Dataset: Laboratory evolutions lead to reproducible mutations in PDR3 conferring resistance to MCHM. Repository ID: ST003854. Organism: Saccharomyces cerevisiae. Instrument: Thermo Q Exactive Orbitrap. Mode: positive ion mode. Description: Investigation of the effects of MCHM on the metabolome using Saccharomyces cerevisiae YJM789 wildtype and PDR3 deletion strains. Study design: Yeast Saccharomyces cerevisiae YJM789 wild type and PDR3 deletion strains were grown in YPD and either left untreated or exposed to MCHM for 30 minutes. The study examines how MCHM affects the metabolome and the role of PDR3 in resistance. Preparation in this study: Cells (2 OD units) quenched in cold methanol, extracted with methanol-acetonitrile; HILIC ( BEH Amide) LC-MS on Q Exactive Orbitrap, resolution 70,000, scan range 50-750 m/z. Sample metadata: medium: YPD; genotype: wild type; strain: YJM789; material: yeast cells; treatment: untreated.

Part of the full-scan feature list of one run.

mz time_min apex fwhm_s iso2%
213.124 1.79 1.7e6 3 -
217.119 1.79 1.3e6 4 -
142.939 1.79 1.2e6 7 -
137.069 1.79 1.2e6 5 -
254.111 1.79 9.9e5 3 -
209.129 1.79 6.7e5 3 -
97.077 1.79 5.5e5 5 -
121.065 1.79 3.5e5 11 -
437.193 1.79 2.2e5 6 -
329.157 1.79 1.2e5 5 -
422.201 1.80 2.4e6 4 -
233.104 1.80 2.1e6 4 -
604.307 1.80 1.9e6 3 -
245.114 1.80 1.6e6 4 -
315.166 1.80 1.3e6 3 -
339.078 1.80 1.0e6 3 -
121.063 1.80 9.5e5 4 -
311.974 1.80 8.4e5 3 -
170.043 1.80 8.4e5 4 -
227.103 1.80 7.3e5 4 -
266.112 1.80 6.1e5 3 -
125.071 1.80 5.3e5 4 -
77.037 1.80 5.1e5 3 -
385.293 1.80 4.6e5 10 -
197.090 1.80 4.4e5 3 -
438.174 1.80 3.1e5 6 -
334.099 1.80 2.7e5 6 -
342.270 1.80 2.0e5 8 -
131.034 1.82 1.8e6 5 -
472.277 1.82 1.7e6 2 -
191.041 1.82 1.6e6 4 -
298.138 1.82 1.6e6 4 -
134.082 1.82 1.5e6 3 -
275.135 1.82 1.0e6 3 -
582.325 1.82 9.0e5 3 -
349.033 1.82 6.1e5 3 -
338.094 1.82 4.7e5 3 -
75.032 1.82 4.4e5 5 -
131.047 1.82 4.2e5 4 -
243.006 1.82 4.1e5 6 -
170.081 1.82 3.9e5 8 -
537.303 1.82 3.5e5 4 -
295.114 1.82 3.1e5 6 -
351.164 1.82 2.9e5 6 -
57.058 1.82 2.6e5 3 -
425.215 1.82 2.2e5 11 -
414.235 1.83 2.2e6 4 -
178.009 1.83 2.0e6 5 -
261.108 1.83 1.6e6 3 -
243.134 1.83 1.4e6 5 -
188.103 1.83 1.3e6 3 -
265.122 1.83 7.5e5 3 -
295.096 1.83 6.3e5 3 -
172.061 1.83 5.8e5 5 -
322.107 1.83 5.1e5 5 -
89.072 1.83 5.0e5 3 -
238.038 1.83 4.7e5 3 -
412.219 1.83 4.5e5 3 -
311.124 1.83 4.0e5 4 -
55.019 1.83 3.7e5 4 -
371.229 1.83 3.4e5 6 -
57.034 1.83 2.1e5 5 -
230.248 1.83 1.6e5 15 -
440.250 1.83 1.5e5 12 -
636.333 1.84 1.1e6 3 -
89.507 1.84 5.2e5 5 -
110.522 1.84 4.3e5 14 -
85.029 1.84 3.4e5 5 -
335.017 1.84 2.4e5 6 -
73.029 1.84 2.1e5 10 -
175.072 1.86 2.0e6 5 -
301.130 1.86 1.9e6 3 -
157.061 1.86 1.9e6 6 -
312.117 1.86 1.8e6 4 -
634.317 1.86 1.1e6 3 -
624.336 1.86 9.9e5 3 -
587.286 1.86 9.8e5 3 -
179.049 1.86 9.5e5 3 -
401.203 1.86 8.4e5 3 -
274.140 1.86 7.6e5 10 -
352.055 1.86 7.6e5 3 -
76.022 1.86 6.3e5 3 -
609.267 1.86 5.2e5 5 -
557.293 1.86 4.5e5 3 -
111.056 1.86 4.0e5 9 -
385.219 1.86 3.3e5 3 -
115.051 1.86 3.0e5 4 -
76.021 1.86 2.7e5 3 -
551.280 1.86 2.6e5 3 -
228.991 1.86 2.6e5 4 -
497.271 1.86 2.1e5 7 -
229.143 1.87 1.5e6 3 -
529.299 1.87 1.3e6 3 -
231.098 1.87 1.1e6 4 -
263.106 1.87 9.1e5 3 -
280.139 1.87 9.0e5 5 -
130.087 1.87 7.9e5 10 -
428.250 1.87 7.1e5 3 -
110.521 1.87 7.1e5 5 -
458.261 1.87 5.6e5 3 -
346.047 1.87 5.1e5 3 -
373.208 1.87 4.7e5 4 -
258.182 1.87 2.8e5 6 -
125.083 1.87 2.5e5 16 -
274.274 1.87 2.1e5 32 -
372.347 1.87 1.9e5 6 -
269.114 1.88 1.7e6 3 -
201.087 1.88 1.2e6 3 -
297.109 1.88 9.6e5 4 -
302.135 1.88 9.6e5 5 -
83.059 1.88 8.6e5 6 -
251.070 1.88 7.0e5 4 -
357.214 1.88 5.7e5 5 -
274.151 1.88 5.4e5 4 -
494.222 1.88 5.0e5 3 -
339.140 1.88 3.4e5 4 -
126.067 1.88 3.4e5 4 -
255.065 1.88 2.4e5 3 -
173.079 1.88 1.2e5 9 -
555.314 1.90 1.6e6 3 -
471.257 1.90 1.4e6 7 -
303.167 1.90 1.4e6 11 -
348.177 1.90 1.2e6 10 -
320.182 1.90 8.4e5 7 -
375.188 1.90 7.6e5 5 -
336.311 1.90 7.3e5 37 -
362.192 1.90 6.5e5 6 -
274.103 1.90 6.4e5 4 -
390.187 1.90 6.1e5 3 -
70.066 1.90 5.6e5 13 -
442.229 1.90 5.2e5 4 -
337.185 1.90 4.0e5 3 -
445.229 1.90 2.3e5 4 -
380.112 1.90 2.3e5 3 -
374.203 1.90 2.1e5 9 -
341.182 1.90 2.1e5 4 -
239.149 1.90 2.0e5 8 -
357.240 1.90 1.7e5 6 -
418.230 1.90 1.5e5 3 -
90.092 1.90 1.5e5 34 -
300.144 1.91 2.3e6 4 -
112.051 1.91 2.2e6 4 -
255.109 1.91 2.1e6 3 -
337.149 1.91 1.9e6 3 -
600.336 1.91 1.9e6 3 -
240.096 1.91 1.5e6 4 -
317.182 1.91 1.3e6 5 -
278.186 1.91 1.0e6 2 -
296.124 1.91 9.0e5 3 -
133.061 1.91 7.3e5 2 -
373.191 1.91 6.8e5 3 -
256.070 1.91 5.0e5 3 -
266.075 1.91 4.5e5 4 -
286.140 1.91 4.1e5 3 -
318.166 1.91 2.9e5 6 -
148.074 1.92 1.6e6 3 -
149.027 1.92 1.5e6 4 -
188.035 1.92 1.4e6 3 -
169.059 1.92 9.2e5 3 -
183.113 1.92 9.0e5 3 -
202.130 1.92 8.8e5 2 -
493.239 1.92 6.7e5 6 -
446.225 1.92 5.7e5 3 -
249.098 1.92 5.0e5 2 -
260.135 1.92 4.6e5 3 -
367.135 1.92 4.2e5 3 -
262.140 1.94 1.9e6 5 -
229.119 1.94 1.7e6 3 -
172.072 1.94 1.0e6 3 -
75.056 1.94 1.0e6 3 -
685.353 1.94 7.4e5 3 -
194.118 1.94 4.9e5 21 -
590.125 1.94 4.7e5 3 -
161.103 1.94 4.6e5 2 -
376.172 1.94 3.7e5 9 -
395.156 1.94 3.4e5 6 -
167.053 1.94 3.3e5 3 -
448.166 1.94 2.5e5 5 -
386.203 1.94 2.3e5 7 -
491.220 1.94 2.2e5 3 -
173.201 1.94 1.3e5 5 -
327.167 1.95 1.8e6 4 -
373.172 1.95 1.2e6 3 -
322.143 1.95 1.1e6 4 -
357.177 1.95 1.1e6 4 -
289.151 1.95 9.3e5 10 -
469.241 1.95 8.3e5 4 -
499.287 1.95 6.9e5 2 -
333.177 1.95 6.7e5 6 -
594.265 1.95 5.8e5 3 -
148.097 1.95 4.1e5 6 -
458.225 1.95 3.4e5 5 -
433.193 1.95 2.8e5 4 -
380.337 1.95 2.7e5 40 -
419.213 1.95 2.4e5 3 -
268.176 1.95 2.4e5 35 -
323.133 1.95 2.3e5 7 -
288.119 1.95 2.2e5 3 -
114.517 1.95 1.6e5 6 -
237.054 1.95 1.5e5 6 -
